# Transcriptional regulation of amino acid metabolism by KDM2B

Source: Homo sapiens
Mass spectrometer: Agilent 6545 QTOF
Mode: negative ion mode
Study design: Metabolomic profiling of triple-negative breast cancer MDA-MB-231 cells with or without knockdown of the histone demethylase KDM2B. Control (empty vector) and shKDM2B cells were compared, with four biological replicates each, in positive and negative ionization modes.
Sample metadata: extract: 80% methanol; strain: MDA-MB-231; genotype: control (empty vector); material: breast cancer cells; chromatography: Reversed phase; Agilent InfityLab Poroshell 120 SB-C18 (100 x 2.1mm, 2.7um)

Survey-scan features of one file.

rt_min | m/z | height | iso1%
4.73 | 364.1520 | 8.6e4 | 22
4.74 | 194.0348 | 2.1e5 | -
4.74 | 179.8407 | 6.8e4 | -
4.74 | 481.1079 | 6.2e4 | 21
4.75 | 222.8518 | 3.9e4 | -
4.78 | 204.0167 | 1.0e5 | -
4.78 | 229.8817 | 9.9e4 | -
4.78 | 206.0486 | 4.8e4 | -
4.79 | 176.0375 | 3.6e5 | -
4.79 | 221.8510 | 1.5e5 | -
4.79 | 228.8850 | 4.9e4 | -
4.79 | 209.0277 | 4.9e4 | -
4.79 | 230.8825 | 3.7e4 | -
4.80 | 231.8790 | 6.9e4 | -
4.80 | 177.8437 | 6.8e4 | -
4.80 | 92.9265 | 6.0e4 | -
4.80 | 192.0329 | 4.1e4 | -
4.80 | 305.0491 | 4.0e4 | -
4.83 | 204.0871 | 3.7e5 | -
4.83 | 454.6445 | 6.8e4 | 45
4.83 | 149.0266 | 5.1e4 | -
4.84 | 380.1461 | 6.9e4 | 24
4.85 | 170.8321 | 4.2e4 | -
4.86 | 489.1293 | 4.7e4 | 23
4.86 | 258.1458 | 1.2e5 | -
4.86 | 432.1081 | 6.9e4 | -
4.88 | 305.0814 | 1.4e5 | -
4.89 | 360.9583 | 3.7e4 | -
4.89 | 278.1146 | 2.0e5 | 14
4.89 | 309.1131 | 1.4e5 | 14
4.89 | 176.0243 | 1.3e5 | -
4.89 | 163.0408 | 1.1e5 | -
4.89 | 381.1305 | 6.9e4 | -
4.90 | 295.0964 | 2.8e5 | 10
4.91 | 232.0643 | 6.9e4 | -
4.91 | 355.0968 | 6.5e4 | 17
4.91 | 185.8742 | 3.9e4 | 18
4.92 | 382.1009 | 1.4e5 | 14
4.93 | 223.8483 | 1.4e5 | 10
4.93 | 204.0166 | 1.1e5 | -
4.93 | 231.8790 | 7.3e4 | 14
4.93 | 203.0338 | 5.5e4 | -
4.93 | 215.8678 | 4.8e4 | -
4.93 | 265.8587 | 4.1e4 | -
4.94 | 162.8379 | 1.7e5 | -
4.94 | 160.8408 | 1.6e5 | -
4.94 | 390.1341 | 7.6e4 | 15
4.94 | 259.0483 | 4.8e4 | -
4.96 | 491.1828 | 7.1e4 | 21
4.96 | 209.0034 | 5.5e4 | -
4.99 | 187.0603 | 1.5e5 | -
4.99 | 143.0701 | 1.5e5 | -
5.00 | 519.1653 | 4.7e4 | 20
5.00 | 434.2138 | 4.4e4 | 26
5.01 | 292.1309 | 3.2e5 | 14
5.01 | 349.0134 | 2.0e5 | 14
5.01 | 234.0255 | 8.3e4 | -
5.01 | 220.0291 | 7.9e4 | -
5.01 | 248.0411 | 7.1e4 | -
5.01 | 401.1118 | 4.9e4 | 27
5.01 | 338.9834 | 4.2e4 | -
5.01 | 229.0716 | 3.8e4 | -
5.01 | 206.0322 | 3.7e4 | -
5.01 | 233.0301 | 3.7e4 | -
5.02 | 429.1542 | 2.5e5 | 20
5.02 | 365.1358 | 1.7e5 | 19
5.02 | 231.0867 | 1.2e5 | -
5.02 | 333.0402 | 1.1e5 | 16
5.02 | 144.0653 | 1.1e5 | -
5.02 | 190.0179 | 1.0e5 | -
5.02 | 394.0101 | 9.3e4 | 14
5.02 | 301.0598 | 9.3e4 | -
5.02 | 189.0179 | 6.2e4 | -
5.02 | 507.0961 | 6.2e4 | 29
5.02 | 142.0650 | 5.6e4 | -
5.02 | 188.0215 | 5.5e4 | -
5.02 | 287.0444 | 5.2e4 | -
5.02 | 348.0052 | 4.4e4 | -
5.02 | 443.1484 | 4.3e4 | 30
5.02 | 491.1261 | 3.9e4 | 36
5.02 | 357.0214 | 3.9e4 | 17
5.02 | 179.0168 | 3.8e4 | -
5.02 | 267.0095 | 3.8e4 | -
5.02 | 611.2623 | 3.8e4 | 37
5.02 | 497.0690 | 3.7e4 | 25
5.03 | 261.0417 | 3.4e5 | -
5.03 | 161.0446 | 7.9e4 | -
5.03 | 209.0274 | 5.8e4 | -
5.04 | 235.0220 | 7.0e4 | -
5.05 | 103.0386 | 7.1e4 | -
5.06 | 305.0491 | 6.2e4 | -
5.06 | 337.1041 | 5.9e4 | 19
5.08 | 364.1520 | 5.6e4 | -
5.08 | 225.9986 | 3.8e4 | -
5.09 | 291.1022 | 8.8e4 | -
5.09 | 268.0828 | 7.9e4 | -
5.09 | 316.1512 | 1.4e5 | -
5.09 | 401.1682 | 9.0e4 | 18
5.09 | 144.0338 | 7.4e4 | -
5.09 | 146.0255 | 4.8e4 | -
5.10 | 293.1505 | 1.0e5 | 18
5.10 | 231.9310 | 6.6e4 | -
5.11 | 317.1358 | 9.5e4 | 16
5.11 | 215.8677 | 3.7e4 | -
5.12 | 223.8483 | 1.2e5 | -
5.12 | 229.8817 | 8.7e4 | -
5.12 | 177.8437 | 6.9e4 | -
5.12 | 267.8559 | 3.7e4 | -
5.12 | 323.0744 | 3.7e4 | -
5.13 | 201.8014 | 9.4e4 | -
5.13 | 193.8146 | 4.6e4 | -
5.14 | 229.1554 | 1.4e5 | 13
5.16 | 214.0716 | 5.6e4 | -
5.17 | 221.8510 | 1.4e5 | -
5.17 | 205.8390 | 7.3e4 | -
5.17 | 179.8407 | 6.4e4 | -
5.19 | 232.0644 | 5.4e4 | -
5.20 | 390.1342 | 6.7e4 | 16
5.20 | 222.8518 | 3.8e4 | -
5.21 | 345.1783 | 2.2e5 | 14
5.21 | 249.0379 | 5.8e4 | 22
5.21 | 305.9153 | 3.8e4 | -
5.22 | 171.0111 | 9.6e4 | -
5.23 | 355.0968 | 1.2e5 | 21
5.23 | 305.1173 | 1.2e5 | -
5.24 | 309.1131 | 1.5e5 | 13
5.28 | 504.2141 | 4.9e4 | 23
5.29 | 158.0811 | 8.4e4 | -
5.29 | 319.0967 | 6.4e4 | -
5.30 | 127.0388 | 3.7e4 | -
5.30 | 227.1031 | 1.4e5 | 11
5.31 | 99.0438 | 1.1e5 | -
5.31 | 382.1079 | 5.4e4 | 17
5.34 | 305.1173 | 1.1e5 | -
5.36 | 279.0984 | 3.7e5 | 15
5.37 | 188.0377 | 1.4e5 | -
5.37 | 302.1353 | 6.2e4 | -
5.37 | 226.0307 | 5.1e4 | -
5.38 | 350.8962 | 9.5e4 | 11
5.38 | 142.0497 | 5.7e4 | -
5.38 | 258.0416 | 5.0e4 | -
5.39 | 206.0487 | 6.5e4 | -
5.40 | 491.1828 | 5.0e4 | 21
5.43 | 308.1347 | 5.0e4 | 11
5.47 | 222.0768 | 4.8e4 | -
5.47 | 291.1008 | 1.8e5 | -
5.47 | 411.1894 | 1.3e5 | 22
5.49 | 330.1677 | 5.8e4 | -
5.49 | 280.0826 | 3.9e4 | -
5.49 | 491.1826 | 5.1e4 | -
5.52 | 365.1358 | 8.9e4 | 19
5.52 | 275.1040 | 6.1e4 | -
5.53 | 157.0496 | 1.8e5 | -
5.53 | 251.1132 | 4.2e4 | -
5.54 | 144.0653 | 2.1e5 | -
5.54 | 135.0093 | 4.3e4 | -
5.57 | 250.0754 | 5.0e4 | -
5.58 | 261.1279 | 3.8e5 | -
5.58 | 300.9037 | 2.0e5 | 7
5.58 | 98.0597 | 1.8e5 | -
5.58 | 265.1327 | 6.3e4 | 15
5.58 | 336.8807 | 5.2e4 | -
5.58 | 338.8774 | 4.8e4 | -
5.59 | 158.0810 | 3.0e5 | -
5.59 | 178.0335 | 8.0e4 | -
5.59 | 171.0652 | 6.9e4 | -
5.60 | 267.0812 | 5.0e4 | 18
5.60 | 464.6874 | 4.3e4 | 38
5.62 | 248.0413 | 4.2e4 | -
5.63 | 161.0445 | 7.0e4 | -
5.64 | 296.0822 | 1.2e5 | 12
5.64 | 188.0215 | 4.1e4 | -
5.64 | 215.0556 | 4.0e4 | -
5.65 | 427.1405 | 4.8e4 | 17
5.65 | 179.0168 | 3.8e4 | -
5.68 | 144.0653 | 2.2e5 | -
5.68 | 235.0219 | 6.3e4 | -
5.68 | 279.0984 | 4.0e4 | -
5.69 | 137.0231 | 1.0e5 | -
5.69 | 252.0878 | 6.5e4 | -
5.70 | 158.9774 | 7.4e4 | -
5.70 | 427.1244 | 7.0e4 | 41
5.70 | 125.0596 | 3.9e4 | -
5.72 | 500.2057 | 7.4e4 | 54
5.73 | 98.0233 | 7.5e4 | -
5.76 | 491.6452 | 9.0e4 | 47
5.77 | 419.2420 | 9.0e4 | 22
5.78 | 331.1414 | 7.3e4 | 21
5.78 | 516.1765 | 5.4e4 | 30
5.78 | 233.0300 | 3.8e4 | -
5.79 | 197.0425 | 3.0e5 | 7
5.79 | 275.1040 | 1.6e5 | -
5.79 | 235.0796 | 1.5e5 | -
5.79 | 147.0648 | 8.5e4 | -
5.79 | 281.1002 | 4.6e4 | -
5.79 | 319.9834 | 4.1e4 | -
5.80 | 187.0134 | 1.1e5 | -
5.80 | 85.0643 | 4.8e4 | -
5.80 | 291.8941 | 4.1e4 | -
5.81 | 274.9861 | 1.3e5 | -
